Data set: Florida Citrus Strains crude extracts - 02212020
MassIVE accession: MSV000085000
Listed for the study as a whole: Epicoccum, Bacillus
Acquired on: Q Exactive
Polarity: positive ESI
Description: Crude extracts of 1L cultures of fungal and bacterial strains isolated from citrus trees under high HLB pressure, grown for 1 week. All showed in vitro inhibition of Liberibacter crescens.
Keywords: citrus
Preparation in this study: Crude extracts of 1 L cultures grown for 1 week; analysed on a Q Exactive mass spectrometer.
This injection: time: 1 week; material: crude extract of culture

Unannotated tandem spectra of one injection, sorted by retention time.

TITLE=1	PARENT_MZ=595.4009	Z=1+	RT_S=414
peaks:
268.2645 <94>
282.2802 <14>
299.3068 <100>

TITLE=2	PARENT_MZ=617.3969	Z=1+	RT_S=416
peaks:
90.0559 <40>
120.9574 <39>
183.1752 <5>
254.2125 <20>
272.2231 <34>
303.1612 <100>
313.3228 <5>
346.1348 <5>

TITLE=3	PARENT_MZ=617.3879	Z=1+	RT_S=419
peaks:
120.9574 <41>
268.2646 <9>
269.2680 <4>
303.1613 <100>
313.3225 <11>
314.3259 <6>

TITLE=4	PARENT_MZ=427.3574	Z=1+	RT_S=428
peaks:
89.0606 <4>
115.0761 <4>
167.0812 <4>
227.1763 <18>
228.1604 <100>
240.2331 <32>
253.2648 <6>
271.2754 <14>

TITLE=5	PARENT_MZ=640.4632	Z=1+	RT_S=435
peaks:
95.0864 <4>
105.0707 <5>
268.2647 <6>
286.3115 <28>
299.3086 <7>
312.2214 <100>
344.3169 <20>
345.3211 <17>
392.2142 <15>
519.2587 <8>

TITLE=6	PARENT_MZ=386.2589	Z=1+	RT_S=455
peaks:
107.0710 <7>
165.0704 <4>
166.0783 <10>
261.0683 <11>
369.1261 <100>

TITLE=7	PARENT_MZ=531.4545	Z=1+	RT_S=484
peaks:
163.0733 <33>
177.0890 <95>
207.0997 <49>
219.1749 <12>
239.1258 <10>
240.2330 <100>
253.1417 <17>
253.2646 <28>
254.2485 <13>
262.1808 <7>
269.1367 <9>
271.2753 <63>
275.2127 <8>
276.1967 <25>
283.1523 <7>
293.2232 <10>
315.1787 <5>
331.2757 <5>
332.2594 <13>
419.3282 <15>
437.3255 <5>
475.3911 <66>
531.4548 <14>

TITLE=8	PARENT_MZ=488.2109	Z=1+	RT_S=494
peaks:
95.0864 <7>
115.9648 <100>
128.0010 <7>
131.0007 <8>
133.9753 <25>
143.0009 <7>
145.0163 <10>
155.0368 <6>
155.9960 <18>
156.9915 <7>
167.0374 <6>
169.0527 <8>
171.0323 <7>
173.0114 <6>
181.0528 <9>
195.0687 <33>
197.0843 <14>
209.0844 <6>
213.9323 <39>
231.9430 <22>
236.9484 <7>
265.1469 <8>
283.1575 <10>
383.1413 <17>
401.1519 <31>
406.1566 <10>
419.1621 <33>
424.1679 <13>

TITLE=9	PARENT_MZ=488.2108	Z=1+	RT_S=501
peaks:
115.9649 <100>
128.0011 <7>
131.0008 <8>
133.9754 <21>
140.0015 <6>
145.0166 <9>
155.0379 <6>
155.9961 <16>
156.9917 <7>
157.0167 <6>
159.0321 <6>
167.0371 <6>
169.0528 <7>
173.0478 <6>
181.0530 <11>
185.0478 <6>
195.0688 <36>
197.0846 <14>
213.9322 <39>
231.9431 <21>
236.9480 <8>
265.1472 <8>
283.1574 <13>
383.1411 <18>
401.1517 <30>
406.1575 <8>
419.1621 <42>
424.1693 <14>

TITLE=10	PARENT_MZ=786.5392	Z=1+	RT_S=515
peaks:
181.0504 <13>
213.0920 <12>
241.0868 <33>
243.1028 <12>
259.0974 <19>
269.0817 <46>
271.0974 <14>
287.0922 <48>
289.1081 <19>
297.0772 <13>
305.1029 <17>
315.0872 <80>
315.1596 <11>
317.1029 <15>
333.0980 <100>
343.1552 <31>
351.1086 <34>
361.0932 <24>
371.1502 <37>
379.1037 <52>
389.1609 <66>
407.1724 <12>
435.1664 <40>
445.2236 <77>
463.2343 <23>
509.2405 <13>
519.2973 <30>
565.3023 <14>

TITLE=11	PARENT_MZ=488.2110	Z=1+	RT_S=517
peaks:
115.9649 <100>
128.0012 <7>
131.0008 <8>
133.9753 <27>
143.0008 <7>
145.0164 <11>
155.9961 <18>
156.9914 <8>
157.0166 <6>
159.0321 <6>
167.0372 <7>
169.0530 <8>
171.0320 <7>
181.0528 <10>
195.0687 <41>
197.0844 <15>
213.9323 <41>
223.1001 <6>
231.9430 <23>
236.9486 <8>
265.1471 <10>
283.1572 <13>
383.1411 <21>
401.1517 <37>
406.1573 <14>
419.1624 <37>
424.1678 <15>
442.1787 <7>

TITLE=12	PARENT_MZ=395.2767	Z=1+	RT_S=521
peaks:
85.1021 <10>
95.0865 <5>
97.1020 <4>
109.1019 <5>
114.9621 <100>
142.9392 <7>
283.1501 <44>
354.1782 <14>
